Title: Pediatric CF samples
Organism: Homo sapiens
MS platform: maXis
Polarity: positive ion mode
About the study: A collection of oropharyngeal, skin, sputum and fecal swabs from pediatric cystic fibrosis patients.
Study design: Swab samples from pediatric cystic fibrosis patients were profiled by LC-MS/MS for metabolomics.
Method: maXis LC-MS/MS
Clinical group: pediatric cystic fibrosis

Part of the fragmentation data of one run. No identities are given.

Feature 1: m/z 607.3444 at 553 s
mass,RA
111.106,550
167.110,550
211.131,712
291.231,734
333.175,488
337.127,439
366.132,662
478.215,604
549.267,662
550.268,528
551.279,2241
552.271,465
553.265,501
557.464,456
604.458,523
605.334,1852
605.394,931
607.343,10000

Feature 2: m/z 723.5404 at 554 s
mass,RA
117.091,6089
157.122,2435
175.132,10000
186.127,2028
215.163,1818
233.174,9312
244.165,2167
291.216,5664
309.226,1947
389.251,2559
407.301,1888
447.294,4465
465.337,1714
505.333,2396
542.437,1720
563.378,2529
621.411,1624
721.378,1998

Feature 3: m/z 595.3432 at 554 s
mass,RA
135.118,823
137.095,641
199.138,1267
219.029,757
239.149,2025
253.144,889
368.345,911
407.136,685
465.208,1486
466.206,721
476.282,714
491.242,714
493.270,743
537.259,3096
539.279,1748
593.333,7012
593.416,707
595.341,10000

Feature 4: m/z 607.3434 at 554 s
mass,RA
97.066,781
127.083,1042
129.095,1014
143.082,781
167.141,818
250.153,875
345.106,790
419.132,930
449.323,884
479.270,1554
549.263,1349
551.279,3442
552.304,949
553.258,949
604.353,837
605.326,3274
605.391,1516
607.343,10000

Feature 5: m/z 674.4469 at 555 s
mass,RA
223.060,2168
277.072,3027
278.070,1459
279.122,4075
280.119,1156
295.080,1301
305.066,7339
315.117,1287
323.074,10000
324.082,1589
333.131,1672
351.136,1239
379.136,5591
380.132,1569
407.204,6030
435.199,3386
453.213,1761
671.499,1232

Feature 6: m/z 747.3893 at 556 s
mass,RA
131.071,845
133.086,845
151.072,606
184.074,820
185.197,570
203.175,606
294.220,529
337.103,754
365.134,830
417.191,1074
445.181,10000
446.189,2542
489.339,580
652.569,626
680.401,524
744.488,764
745.459,4771
747.394,2937

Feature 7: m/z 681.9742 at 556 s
mass,RA
87.044,385
111.082,340
203.128,633
233.173,545
261.170,372
271.082,714
271.261,303
337.104,503
338.105,445
365.133,3916
366.138,489
401.212,620
457.279,414
465.310,334
509.398,345
679.402,10000
680.404,6357
680.465,827

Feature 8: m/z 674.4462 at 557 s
mass,RA
223.057,1508
277.072,3557
279.119,2395
305.067,10000
306.070,2283
323.074,4041
333.136,1680
339.070,1748
351.142,1783
365.138,1938
379.139,8086
380.138,1490
407.204,5195
408.208,1361
429.238,1912
435.198,3213
509.273,1499
672.483,1395

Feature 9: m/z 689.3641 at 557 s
mass,RA
143.104,717
144.105,533
197.006,1567
233.030,876
251.124,603
271.080,673
292.051,533
405.192,581
423.193,537
479.260,3428
480.260,1025
497.272,3525
498.278,682
633.298,568
634.298,801
687.420,2047
687.486,2166
689.361,10000

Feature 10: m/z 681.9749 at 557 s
mass,RA
157.121,1093
215.017,1621
233.178,971
253.074,1445
271.082,1231
289.091,1143
319.209,776
327.144,1017
337.103,2416
345.157,1689
365.137,4573
366.140,2148
401.211,2595
402.223,791
457.272,975
509.404,1449
679.402,10000
680.404,6934

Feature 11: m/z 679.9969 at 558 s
mass,RA
157.102,916
157.125,1732
175.132,1046
203.128,3347
229.035,1205
243.083,1147
253.073,1010
261.167,1767
289.096,887
315.284,974
337.106,7092
338.110,1688
365.134,10000
366.136,3989
367.255,1457
377.252,1226
677.387,2634
677.449,1732

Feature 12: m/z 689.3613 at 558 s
mass,RA
197.009,990
215.020,1995
233.098,790
234.034,639
235.038,869
395.208,995
423.198,2307
479.261,6475
480.266,2014
497.269,2292
528.467,815
531.386,820
633.295,1273
634.315,639
686.494,786
687.413,980
687.480,1956
689.364,10000
